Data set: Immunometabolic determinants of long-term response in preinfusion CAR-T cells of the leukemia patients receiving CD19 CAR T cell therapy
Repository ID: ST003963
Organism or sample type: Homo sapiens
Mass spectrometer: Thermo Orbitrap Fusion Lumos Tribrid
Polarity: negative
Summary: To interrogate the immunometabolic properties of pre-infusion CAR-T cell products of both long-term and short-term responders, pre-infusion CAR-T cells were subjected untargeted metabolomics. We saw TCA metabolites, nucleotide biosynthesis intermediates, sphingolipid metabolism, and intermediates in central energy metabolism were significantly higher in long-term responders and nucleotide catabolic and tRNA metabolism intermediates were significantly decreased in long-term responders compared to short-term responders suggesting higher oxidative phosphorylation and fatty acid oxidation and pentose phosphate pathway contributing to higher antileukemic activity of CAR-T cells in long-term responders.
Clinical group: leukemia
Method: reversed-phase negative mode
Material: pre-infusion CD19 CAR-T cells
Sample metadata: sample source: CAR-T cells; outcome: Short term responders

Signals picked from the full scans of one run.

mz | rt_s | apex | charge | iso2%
197.0043 | 438 | 2.1e5 | - | -
319.0391 | 438 | 9.8e4 | - | -
215.0139 | 438 | 4.9e4 | - | -
191.0137 | 438 | 5.7e4 | - | -
173.1187 | 439 | 1.7e5 | - | -
146.9878 | 439 | 1.3e5 | - | -
201.9990 | 439 | 9.1e4 | - | -
207.0055 | 439 | 7.5e4 | - | -
202.0567 | 440 | 3.2e5 | - | -
333.0178 | 440 | 2.0e5 | - | -
260.9798 | 440 | 1.1e5 | - | -
347.0339 | 440 | 8.2e4 | - | -
217.0092 | 440 | 8.0e4 | - | -
247.0200 | 440 | 5.1e4 | - | -
324.9925 | 440 | 2.8e5 | - | -
303.0075 | 440 | 2.5e5 | - | -
216.9899 | 440 | 1.6e5 | - | -
219.0055 | 440 | 1.2e5 | - | -
180.9901 | 440 | 1.0e5 | - | -
202.1200 | 440 | 6.3e4 | - | -
171.0077 | 440 | 4.6e4 | - | -
211.0189 | 441 | 9.6e4 | - | -
248.9796 | 442 | 1.6e5 | - | -
297.0475 | 442 | 1.6e5 | - | -
227.1292 | 442 | 1.5e5 | - | -
315.1819 | 442 | 7.8e4 | - | -
248.9606 | 442 | 7.3e4 | - | -
251.0929 | 443 | 2.8e5 | - | -
269.0224 | 443 | 1.4e5 | - | -
178.9936 | 443 | 1.3e5 | - | -
181.0087 | 443 | 4.9e4 | - | -
412.9883 | 443 | 4.4e4 | - | -
289.0285 | 443 | 8.2e4 | - | -
229.0096 | 444 | 3.1e5 | 1 | -
202.0379 | 444 | 1.0e5 | - | -
311.0327 | 444 | 5.0e4 | - | -
292.9861 | 444 | 1.6e5 | - | -
257.0037 | 444 | 1.4e5 | - | -
166.0513 | 444 | 1.3e5 | - | -
173.0035 | 444 | 5.3e4 | - | -
249.0159 | 445 | 1.1e5 | - | -
402.9847 | 445 | 4.9e4 | - | -
285.2075 | 446 | 1.3e5 | - | -
162.9991 | 446 | 1.2e5 | - | -
299.0329 | 446 | 4.7e4 | - | -
288.9918 | 446 | 1.9e5 | - | -
226.9946 | 447 | 2.1e5 | - | -
201.9988 | 447 | 1.2e5 | - | -
243.0066 | 447 | 1.0e5 | - | -
315.0274 | 447 | 8.0e4 | - | -
259.0199 | 447 | 5.9e4 | - | -
140.9963 | 447 | 5.2e4 | - | -
248.0040 | 447 | 4.5e4 | - | -
259.0008 | 447 | 2.9e5 | - | -
174.9994 | 447 | 7.3e4 | - | -
265.1427 | 447 | 7.0e4 | - | -
154.9929 | 448 | 1.3e5 | - | -
285.0169 | 448 | 1.2e5 | - | -
187.1343 | 448 | 8.0e4 | - | -
255.1605 | 448 | 4.7e4 | - | -
212.9979 | 448 | 1.4e5 | - | -
284.9808 | 448 | 1.1e5 | - | -
367.0402 | 448 | 7.6e4 | - | -
239.0138 | 448 | 6.1e4 | - | -
471.0481 | 448 | 5.4e4 | - | -
521.0270 | 448 | 4.8e4 | - | -
501.0006 | 448 | 4.5e4 | - | -
351.0087 | 449 | 2.9e5 | - | -
262.9948 | 449 | 2.9e5 | - | -
319.0017 | 449 | 2.7e5 | - | -
236.9962 | 449 | 2.4e5 | - | -
317.0234 | 449 | 1.3e5 | - | -
297.0171 | 449 | 1.2e5 | - | -
329.0235 | 449 | 1.1e5 | - | -
253.0105 | 449 | 9.8e4 | - | -
422.9914 | 449 | 4.9e4 | - | -
277.0104 | 450 | 1.3e5 | - | -
333.0550 | 450 | 4.9e4 | - | -
236.9797 | 450 | 2.7e5 | - | -
199.0000 | 450 | 8.5e4 | - | -
234.9839 | 450 | 7.4e4 | - | -
227.0132 | 450 | 6.3e4 | - | -
207.0058 | 450 | 6.0e4 | - | -
246.9828 | 450 | 5.3e4 | - | -
252.9748 | 451 | 6.6e4 | - | -
162.9829 | 451 | 4.8e4 | - | -
565.0339 | 451 | 4.4e4 | - | -
201.6815 | 451 | 1.6e5 | - | -
351.0456 | 451 | 1.0e5 | - | -
197.0219 | 451 | 6.9e4 | - | -
487.0426 | 451 | 5.5e4 | - | -
301.0285 | 452 | 9.9e4 | - | -
356.0241 | 452 | 5.1e4 | - | -
331.0395 | 452 | 4.8e4 | - | -
306.0065 | 452 | 4.4e4 | - | -
202.4753 | 452 | 2.9e5 | - | -
283.1921 | 452 | 5.9e4 | - | -
451.0412 | 452 | 5.5e4 | - | -
291.0266 | 452 | 5.4e4 | - | -
207.0054 | 452 | 5.4e4 | - | -
388.9873 | 452 | 5.0e4 | - | -
248.0041 | 452 | 4.8e4 | - | -
251.0962 | 453 | 3.5e5 | - | -
209.1547 | 453 | 1.9e5 | - | -
253.1449 | 453 | 1.5e5 | - | -
463.0419 | 453 | 4.5e4 | - | -
242.9872 | 454 | 2.5e5 | - | -
230.9874 | 454 | 2.1e5 | - | -
294.9828 | 454 | 1.8e5 | - | -
235.0002 | 454 | 1.8e5 | - | -
202.0438 | 454 | 1.7e5 | - | -
511.0042 | 454 | 5.8e4 | - | -
326.9891 | 455 | 2.7e5 | - | -
316.9870 | 455 | 2.4e5 | - | -
349.0299 | 455 | 1.3e5 | - | -
808.2859 | 455 | 9.7e4 | - | -
475.0423 | 455 | 5.7e4 | - | -
525.0401 | 455 | 5.0e4 | - | -
521.0454 | 455 | 4.9e4 | - | -
523.0607 | 455 | 4.7e4 | - | -
369.0362 | 455 | 2.2e5 | - | -
166.9932 | 455 | 6.2e4 | - | -
316.9484 | 455 | 6.0e4 | - | -
287.0130 | 456 | 3.0e5 | - | -
272.9974 | 456 | 2.8e5 | - | -
207.0056 | 456 | 7.1e4 | - | -
162.9829 | 456 | 4.6e4 | - | -
318.9829 | 456 | 3.4e5 | - | -
315.0080 | 456 | 2.8e5 | - | -
271.0011 | 456 | 1.6e5 | - | -
286.9766 | 456 | 1.6e5 | - | -
309.0170 | 456 | 1.2e5 | - | -
491.0547 | 456 | 6.2e4 | - | -
436.9878 | 456 | 5.6e4 | - | -
489.0007 | 456 | 5.4e4 | - | -
127.0015 | 456 | 4.6e4 | - | -
280.9858 | 457 | 3.6e5 | - | -
248.9964 | 457 | 3.1e5 | - | -
336.9930 | 457 | 3.0e5 | - | -
267.0067 | 457 | 2.8e5 | - | -
296.9795 | 457 | 2.5e5 | - | -
335.0143 | 457 | 2.5e5 | - | -
252.9911 | 457 | 2.2e5 | - | -
274.9950 | 457 | 2.2e5 | - | -
365.0241 | 457 | 1.9e5 | - | -
353.0244 | 457 | 1.9e5 | - | -
293.0040 | 457 | 1.8e5 | - | -
244.9847 | 457 | 1.6e5 | - | -
270.9817 | 457 | 1.5e5 | - | -
251.0123 | 457 | 1.1e5 | - | -
379.0403 | 457 | 8.6e4 | - | -
198.9841 | 457 | 5.7e4 | - | -
281.0030 | 457 | 2.9e5 | - | -
304.9859 | 457 | 1.5e5 | - | -
547.0430 | 457 | 5.6e4 | - | -
342.9832 | 458 | 1.7e5 | - | -
202.4723 | 460 | 3.0e5 | - | -
473.2834 | 460 | 2.0e5 | - | -
202.1188 | 460 | 1.0e5 | - | -
221.0039 | 460 | 8.7e4 | - | -
248.0803 | 460 | 7.5e4 | - | -
310.9777 | 460 | 5.7e4 | - | -
415.0405 | 460 | 5.3e4 | - | -
547.0232 | 460 | 4.5e4 | - | -
307.0194 | 460 | 2.5e5 | - | -
319.0195 | 460 | 2.2e5 | - | -
299.0131 | 460 | 2.1e5 | - | -
310.9954 | 460 | 1.8e5 | - | -
385.0306 | 460 | 1.6e5 | - | -
341.0235 | 460 | 1.2e5 | - | -
507.0107 | 460 | 7.6e4 | - | -
245.0213 | 460 | 6.8e4 | - | -
363.0458 | 460 | 6.1e4 | - | -
180.9902 | 460 | 5.6e4 | - | -
295.0012 | 461 | 2.6e5 | - | -
367.0205 | 461 | 2.1e5 | - | -
202.0000 | 461 | 1.7e5 | - | -
202.0379 | 461 | 1.1e5 | - | -
287.2231 | 461 | 6.2e4 | - | -
331.0395 | 461 | 4.8e4 | - | -
187.0984 | 461 | 4.5e4 | - | -
368.9993 | 461 | 3.0e5 | - | -
531.0303 | 461 | 4.7e4 | - | -
573.0208 | 462 | 4.5e4 | - | -
361.0300 | 462 | 1.1e5 | - | -
303.0268 | 462 | 8.0e4 | - | -
541.0521 | 462 | 7.3e4 | - | -
519.0495 | 462 | 4.5e4 | - | -
346.9949 | 463 | 3.0e5 | - | -
397.0307 | 463 | 2.0e5 | - | -
261.0160 | 463 | 1.7e5 | - | -
281.0223 | 463 | 1.0e5 | - | -
275.0130 | 463 | 1.0e5 | - | -
474.2869 | 463 | 7.4e4 | - | -
283.1921 | 463 | 5.8e4 | - | -
173.0036 | 463 | 5.6e4 | - | -
353.0048 | 464 | 3.4e5 | - | -
344.9986 | 464 | 2.6e5 | - | -
313.0098 | 464 | 2.1e5 | - | -
334.9776 | 464 | 1.4e5 | - | -
